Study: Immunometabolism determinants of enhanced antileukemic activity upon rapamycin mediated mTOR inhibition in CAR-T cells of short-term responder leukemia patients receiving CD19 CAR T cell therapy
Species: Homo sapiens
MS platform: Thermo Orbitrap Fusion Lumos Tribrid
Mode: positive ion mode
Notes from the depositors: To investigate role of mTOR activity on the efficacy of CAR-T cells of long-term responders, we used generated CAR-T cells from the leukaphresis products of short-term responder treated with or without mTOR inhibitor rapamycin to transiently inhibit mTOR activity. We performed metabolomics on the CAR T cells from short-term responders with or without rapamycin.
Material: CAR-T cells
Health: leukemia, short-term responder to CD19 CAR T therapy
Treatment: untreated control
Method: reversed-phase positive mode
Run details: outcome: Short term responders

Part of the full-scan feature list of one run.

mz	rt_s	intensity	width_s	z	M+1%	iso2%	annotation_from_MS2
344.228	598	2.8e6	5	1	13	2	C14H30O8 [M+NH4]+
388.254	607	2.8e6	5	1	18	3	C16H34O9 [M+NH4]+
122.096	608	4.2e6	13	-	-	-	C8H12N+
138.091	611	2.8e6	11	-	-	-	C8H12NO+
264.196	614	6.8e6	4	1	17	2	C16H26NO2+
432.280	616	2.5e6	5	1	20	3
476.306	622	2.8e6	4	1	24	4
158.961	628	4.3e6	4	-	-	-
278.211	634	5.6e6	4	1	17	-	C17H28NO2+
158.961	636	4.4e6	6	-	-	-
158.961	639	4.3e6	4	-	-	-
158.961	643	4.4e6	4	-	-	-
122.096	647	5.3e6	38	-	-	-	C8H12N+
200.143	652	7.3e6	4	1	14	-
292.227	652	4.7e6	4	1	19	-	C18H30NO2+
158.961	653	4.4e6	16	-	-	-
122.096	666	6.4e6	18	-	-	-	C8H12N+
306.243	670	3.2e6	4	1	21	-	C19H32NO2+
202.217	672	4.1e6	6	1	13	-
122.096	679	6.8e6	11	-	-	-	C8H12N+
122.096	683	7.1e6	4	-	-	-	C8H12N+
158.961	684	3.9e6	75	-	-	-
320.258	686	2.4e6	4	1	20	-	C20H34NO2+
355.063	688	2.9e6	6	1	23	-
122.096	697	7.7e6	15	-	-	-	C8H12N+
246.243	705	2.7e6	4	1	14	-	C14H32NO2+
269.157	705	2.3e6	52	-	-	-	C15H25O2S+
144.982	707	5.0e6	105	-	-	-
212.164	709	4.3e6	4	1	14	-	C12H22NO2+
230.175	709	2.8e6	5	1	11	-	C12H24NO3+
200.164	712	2.3e6	6	1	15	-
122.096	720	1.0e7	22	-	-	-	C8H12N+
195.138	730	2.7e6	8	1	15	-	C12H19O2+
226.180	733	1.3e7	4	1	12	-
244.191	733	8.4e6	5	1	14	-	C13H26NO3+
266.173	733	3.5e6	4	1	17	-	C13H25NNaO3+
274.274	740	1.1e7	4	1	15	-	C16H36NO2+
214.180	740	6.8e6	6	1	11	-
123.080	742	4.1e6	50	-	-	-	C8H11O+
122.096	746	1.1e7	28	-	-	-	C8H12N+
385.183	751	2.3e6	19	1	20	-	C17H30NaO8+
122.096	752	1.1e7	4	-	-	-	C8H12N+
111.020	754	2.3e6	44	-	-	-
122.096	765	1.3e7	11	-	-	-	C8H12N+
111.020	766	2.7e6	12	-	-	-
228.196	766	1.3e7	6	1	14	-	C13H26NO2+
250.178	766	2.9e6	6	1	15	-	C13H25NNaO2+
279.093	767	4.4e7	4	1	19	2
309.205	768	2.4e6	11	1	20	-
269.211	769	5.1e6	7	1	16	-
255.177	771	8.7e6	61	-	-	-
240.196	773	4.3e6	4	-	-	-	C14H26NO2+
255.159	773	2.4e6	5	1	14	-
223.064	774	5.8e6	4	-	-	-
158.154	774	2.0e7	4	1	10	-	C9H20NO+
257.193	774	4.2e6	52	1	17	-
123.080	779	4.6e6	32	-	-	-	C8H11O+
122.096	780	1.4e7	16	-	-	-	C8H12N+
172.170	782	5.4e6	4	1	11	-
304.300	782	7.6e6	4	1	22	-	C21H38N [M]+
387.180	782	6.3e6	4	1	27	-	C22H27O6+
404.207	782	2.4e6	4	1	27	-	C22H30NO6+
267.195	784	4.6e6	12	1	19	-	C16H27O3+
111.020	786	3.4e6	24	-	-	-
209.154	790	3.5e6	7	1	17	-	C13H21O2+
122.096	791	1.6e7	9	-	-	-	C8H12N+
376.259	793	7.4e7	4	1	23	3
393.286	793	2.7e7	4	1	22	3	C21H37N4O3+
421.317	793	5.3e6	4	1	23	-
398.241	793	4.4e6	4	1	20	-
311.185	795	4.8e6	5	1	19	-	C17H27O5+
254.211	795	2.8e6	4	1	15	-	C15H28NO2+
237.185	795	2.4e6	7	1	21	-	C15H25O2+
327.008	796	2.3e6	5	1	8	96
123.080	805	5.7e6	25	-	-	-	C8H11O+
332.331	806	1.3e7	4	1	24	2	C23H42N [M]+
409.175	807	3.4e6	4	1	20	-
119.085	807	2.8e6	5	-	-	-
415.212	808	2.9e7	5	1	27	4
387.193	808	2.5e7	4	1	20	3
432.238	808	8.8e6	4	1	32	-
437.194	808	5.8e6	5	1	27	-
460.270	808	2.9e6	5	1	32	-	C26H38NO6+
331.131	808	2.2e6	4	-	-	-
227.201	818	3.0e6	5	1	18	-	C14H27O2+
415.212	820	9.9e6	7	1	26	-
437.194	820	2.8e6	7	1	32	-
295.227	822	3.4e6	9	1	18	-	C18H31O3+
139.988	828	3.0e6	50	-	-	-
110.020	828	2.5e6	5	-	-	-
354.285	829	6.7e7	4	1	18	2	C17H40NO6+
113.964	829	3.4e6	46	-	-	-
154.990	829	2.7e6	6	-	-	-
359.240	829	2.7e6	4	-	-	-
200.201	833	1.7e7	4	1	14	-	C12H26NO+
223.064	833	3.0e6	5	-	-	-
310.259	834	3.1e6	4	1	14	-	C15H36NO5+
477.180	834	3.3e6	4	1	28	-
219.196	836	6.2e6	4	1	13	-
241.198	840	6.3e6	60	1	16	-
526.293	841	4.3e6	4	1	30	-	C27H45NO7P+
502.293	844	1.1e7	4	1	27	4
297.243	846	3.8e6	6	1	17	-	C18H33O3+
200.201	849	2.4e6	5	-	-	-
123.080	849	7.7e6	44	-	-	-	C8H11O+
528.308	851	4.2e6	4	1	29	-	C27H47NO7P+
271.227	851	2.4e6	7	1	27	-	C16H31O3+
123.100	852	2.8e6	50	-	-	-
139.988	853	3.6e6	23	-	-	-
235.169	853	3.5e6	5	1	16	-	C15H23O2+
139.988	859	4.1e6	7	-	-	-
704.578	860	4.8e6	89	-	-	-
806.569	860	2.9e6	86	-	-	-	PC 38:6, C46H80NO8P [M+H]+
530.288	862	5.2e6	5	1	31	-	C26H45NO8P+
139.988	862	4.0e6	3	-	-	-
368.425	866	2.3e6	4	1	29	-
144.982	866	3.4e7	24	-	-	-
399.251	867	2.7e7	4	1	22	3	C18H40O7P+
122.096	871	4.0e7	53	-	-	-	C8H12N+
269.248	871	4.1e6	6	1	17	-	C17H33O2+
372.347	872	2.7e6	4	1	27	-	C22H46NO3+
122.096	872	4.0e7	3	-	-	-	C8H12N+
297.083	875	2.4e6	4	-	-	-
223.064	876	2.4e6	5	-	-	-
530.324	878	2.4e6	6	1	35	-	LPE 22:4, C27H48NO7P [M+H]+
703.575	880	1.1e7	85	-	-	-
139.988	880	4.6e6	17	-	-	-
268.082	882	1.4e7	4	1	12	10
337.274	882	2.5e6	7	-	-	-	C21H37O3+
355.284	882	2.2e6	9	-	-	-
123.100	884	4.3e6	17	-	-	-
123.100	889	4.5e6	4	-	-	-
782.569	891	2.1e7	96	-	-	-
139.988	891	4.5e6	7	-	-	-
339.289	891	5.2e6	5	1	26	-	C21H39O3+
338.342	892	3.9e7	8	1	22	3	C22H44NO+
111.020	892	9.8e6	80	-	-	-
139.988	893	4.4e6	6	-	-	-
228.232	894	7.5e6	5	1	16	-	C14H30NO+
808.584	895	4.0e6	91	1	52	-
644.495	898	2.5e6	6	1	41	-
139.988	899	4.5e6	4	-	-	-
783.573	900	1.1e7	95	-	-	-
512.416	901	4.9e6	5	1	35	-	C26H58NO8+
556.442	901	4.3e6	6	1	32	-
600.469	901	3.4e6	6	1	39	-
468.389	902	5.2e6	6	1	28	-	C24H54NO7+
424.364	903	4.3e6	6	1	25	-
268.246	904	6.3e6	43	-	-	-
784.580	904	4.4e6	78	-	-	-
139.988	904	4.2e6	4	-	-	-
124.087	905	1.6e7	2	-	-	-
485.290	905	3.4e6	3	1	38	-	C29H41O6+
502.316	905	2.7e6	3	1	28	-
111.020	908	8.6e6	5	-	-	-
123.080	909	1.1e7	63	-	-	-	C8H11O+
665.461	910	5.8e6	24	-	-	-
463.131	911	1.6e7	4	1	37	23
297.083	911	1.2e7	4	1	17	14
223.064	911	1.2e7	4	-	-	-
480.157	911	9.1e6	4	1	39	24
445.120	911	8.6e6	5	1	42	25
111.020	911	7.9e6	2	-	-	-
299.062	911	6.9e6	4	1	17	17
149.045	911	2.4e6	4	-	-	-
663.454	912	5.0e7	24	1	45	-
371.101	912	1.4e7	4	1	32	19
708.512	912	1.2e7	21	1	49	13
355.070	912	6.5e6	6	1	31	18
248.059	912	4.5e6	4	-	-	-
281.051	912	3.7e6	4	-	-	-
681.484	912	3.7e6	25	-	-	-
322.078	912	3.0e6	4	-	-	-
429.089	912	2.9e6	7	1	34	27
607.391	912	2.8e6	23	-	-	-
702.214	914	2.9e7	8	1	59	48
123.080	915	1.1e7	3	-	-	-	C8H11O+
111.020	915	8.1e6	4	-	-	-
311.295	915	3.8e6	8	1	23	-
138.091	916	1.9e7	40	-	-	-	C8H12NO+
680.480	916	7.5e6	25	-	-	-	C42H67NO4P+
702.536	917	3.1e6	6	-	-	-
123.080	918	1.1e7	2	-	-	-	C8H11O+
658.511	918	4.5e6	6	-	-	-
111.020	919	9.1e6	5	-	-	-
614.484	919	6.3e6	6	1	36	-
637.306	920	7.0e7	4	1	35	8
654.332	920	2.2e7	4	1	37	8
682.363	920	7.4e6	5	1	41	10
144.982	920	7.1e7	17	-	-	-
570.458	920	1.0e7	6	1	35	8	C29H64NO9+
659.288	920	2.9e6	4	1	35	-
526.431	921	1.4e7	6	1	31	-	C27H60NO8+
121.101	921	2.5e6	164	-	-	-	C9H13+
482.405	922	1.6e7	6	1	32	5
123.080	922	1.3e7	6	-	-	-	C8H11O+
438.379	922	1.2e7	6	1	27	-	C23H52NO6+
141.959	922	2.7e6	87	-	-	-
110.020	923	3.3e6	27	-	-	-
394.353	924	5.8e6	6	1	25	-	C21H48NO5+
